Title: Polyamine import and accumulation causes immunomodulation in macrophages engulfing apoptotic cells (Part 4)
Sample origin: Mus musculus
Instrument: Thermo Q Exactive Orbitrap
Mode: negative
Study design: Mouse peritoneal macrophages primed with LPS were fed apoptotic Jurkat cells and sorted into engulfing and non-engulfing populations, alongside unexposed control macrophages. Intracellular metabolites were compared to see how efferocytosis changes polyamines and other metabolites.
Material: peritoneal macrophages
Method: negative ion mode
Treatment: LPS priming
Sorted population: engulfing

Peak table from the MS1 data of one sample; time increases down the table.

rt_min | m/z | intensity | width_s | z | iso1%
2.54 | 147.019 | 1.2e4 | 4 | - | -
2.54 | 148.033 | 1.2e4 | 23 | - | -
2.54 | 70.011 | 1.1e4 | 27 | - | -
2.55 | 303.232 | 1.4e5 | 2 | 1 | 19
2.55 | 68.994 | 1.3e4 | 26 | - | -
2.55 | 160.934 | 1.2e4 | 15 | - | -
2.55 | 132.899 | 1.0e4 | 2 | - | -
2.56 | 92.012 | 1.7e4 | 2 | - | -
2.56 | 126.066 | 1.5e4 | 13 | - | -
2.56 | 208.062 | 1.2e4 | 15 | - | -
2.56 | 151.069 | 1.2e4 | 3 | - | -
2.56 | 137.082 | 1.0e4 | 7 | - | -
2.56 | 160.025 | 1.7e4 | 18 | - | -
2.56 | 159.938 | 1.5e4 | 30 | - | -
2.56 | 222.078 | 1.2e4 | 3 | - | -
2.56 | 120.027 | 1.1e4 | 6 | - | -
2.56 | 178.025 | 1.0e4 | 7 | - | -
2.56 | 265.095 | 9.5e3 | 2 | - | -
2.57 | 244.083 | 1.7e4 | 10 | - | -
2.57 | 97.027 | 1.1e4 | 4 | - | -
2.58 | 329.248 | 5.3e4 | 2 | - | -
2.58 | 85.028 | 1.2e4 | 6 | - | -
2.58 | 203.093 | 2.4e4 | 49 | - | -
2.58 | 246.099 | 1.6e4 | 10 | - | -
2.58 | 123.901 | 1.4e4 | 7 | - | -
2.58 | 170.071 | 1.3e4 | 5 | - | -
2.58 | 174.085 | 1.2e4 | 12 | - | -
2.59 | 226.109 | 1.2e4 | 16 | - | -
2.59 | 242.115 | 1.1e4 | 7 | - | -
2.59 | 162.085 | 1.1e4 | 6 | - | -
2.60 | 137.071 | 1.5e4 | 38 | - | -
2.60 | 193.036 | 1.1e4 | 4 | - | -
2.60 | 311.295 | 6.3e4 | 5 | - | -
2.60 | 92.011 | 2.1e4 | 5 | - | -
2.60 | 239.068 | 1.4e4 | 14 | - | -
2.60 | 106.009 | 1.4e4 | 25 | - | -
2.60 | 154.040 | 1.3e4 | 16 | - | -
2.60 | 195.066 | 1.2e4 | 11 | - | -
2.60 | 147.074 | 1.1e4 | 5 | - | -
2.60 | 115.075 | 1.1e4 | 4 | - | -
2.61 | 135.066 | 1.0e5 | 92 | - | -
2.61 | 114.008 | 2.9e4 | 7 | - | -
2.61 | 150.049 | 2.0e4 | 25 | - | -
2.61 | 253.084 | 1.5e4 | 29 | - | -
2.61 | 176.065 | 1.3e4 | 19 | - | -
2.62 | 253.217 | 8.9e4 | 3 | 1 | 16
2.62 | 500.278 | 1.2e4 | 3 | - | -
2.63 | 283.264 | 1.4e4 | 8 | - | -
2.63 | 201.052 | 1.2e4 | 7 | - | -
2.63 | 108.046 | 2.6e4 | 2 | - | -
2.63 | 230.104 | 2.1e4 | 28 | - | -
2.63 | 218.104 | 2.0e4 | 72 | - | -
2.63 | 70.011 | 1.3e4 | 4 | - | -
2.63 | 148.033 | 1.2e4 | 6 | - | -
2.63 | 96.027 | 1.0e4 | 3 | - | -
2.64 | 160.070 | 2.9e4 | 82 | - | -
2.64 | 162.049 | 1.4e4 | 10 | - | -
2.64 | 265.147 | 1.3e4 | 8 | - | -
2.64 | 216.853 | 1.3e4 | 6 | - | -
2.64 | 106.051 | 1.2e4 | 7 | - | -
2.64 | 165.004 | 1.2e4 | 2 | - | -
2.64 | 185.065 | 1.1e4 | 4 | - | -
2.64 | 178.025 | 1.0e4 | 7 | - | -
2.64 | 130.049 | 9.7e3 | 3 | - | -
2.65 | 157.122 | 1.0e4 | 4 | - | -
2.65 | 197.046 | 9.7e3 | 4 | - | -
2.66 | 248.973 | 2.0e4 | 6 | - | -
2.66 | 101.023 | 1.3e4 | 18 | - | -
2.66 | 246.099 | 1.1e4 | 4 | - | -
2.67 | 114.008 | 2.9e4 | 2 | - | -
2.67 | 257.115 | 1.8e4 | 46 | - | -
2.67 | 179.093 | 1.6e4 | 12 | - | -
2.67 | 124.026 | 1.3e4 | 3 | - | -
2.67 | 202.109 | 1.3e4 | 5 | - | -
2.67 | 162.077 | 8.0e4 | 83 | - | -
2.67 | 156.055 | 5.8e4 | 83 | - | -
2.67 | 239.104 | 5.0e4 | 83 | - | -
2.67 | 216.088 | 4.9e4 | 83 | - | -
2.67 | 241.217 | 4.2e4 | 2 | - | -
2.67 | 215.104 | 2.7e4 | 77 | - | -
2.67 | 224.093 | 2.5e4 | 77 | - | -
2.67 | 175.098 | 2.0e4 | 36 | - | -
2.67 | 187.098 | 1.9e4 | 37 | - | -
2.67 | 116.932 | 1.9e4 | 12 | - | -
2.67 | 214.109 | 1.9e4 | 44 | - | -
2.67 | 151.069 | 1.5e4 | 19 | - | -
2.67 | 242.115 | 1.5e4 | 7 | - | -
2.67 | 167.056 | 1.5e4 | 19 | - | -
2.67 | 217.072 | 1.5e4 | 28 | - | -
2.67 | 122.023 | 1.5e4 | 5 | - | -
2.67 | 109.050 | 1.3e4 | 13 | - | -
2.67 | 267.111 | 1.3e4 | 3 | - | -
2.67 | 226.092 | 1.3e4 | 12 | - | -
2.67 | 249.089 | 1.2e4 | 3 | - | -
2.67 | 140.985 | 1.2e4 | 7 | - | -
2.67 | 240.088 | 1.2e4 | 9 | - | -
2.68 | 188.093 | 6.5e4 | 83 | - | -
2.68 | 259.094 | 1.3e4 | 8 | - | -
2.68 | 156.065 | 1.2e4 | 3 | - | -
2.68 | 788.543 | 1.2e4 | 6 | - | -
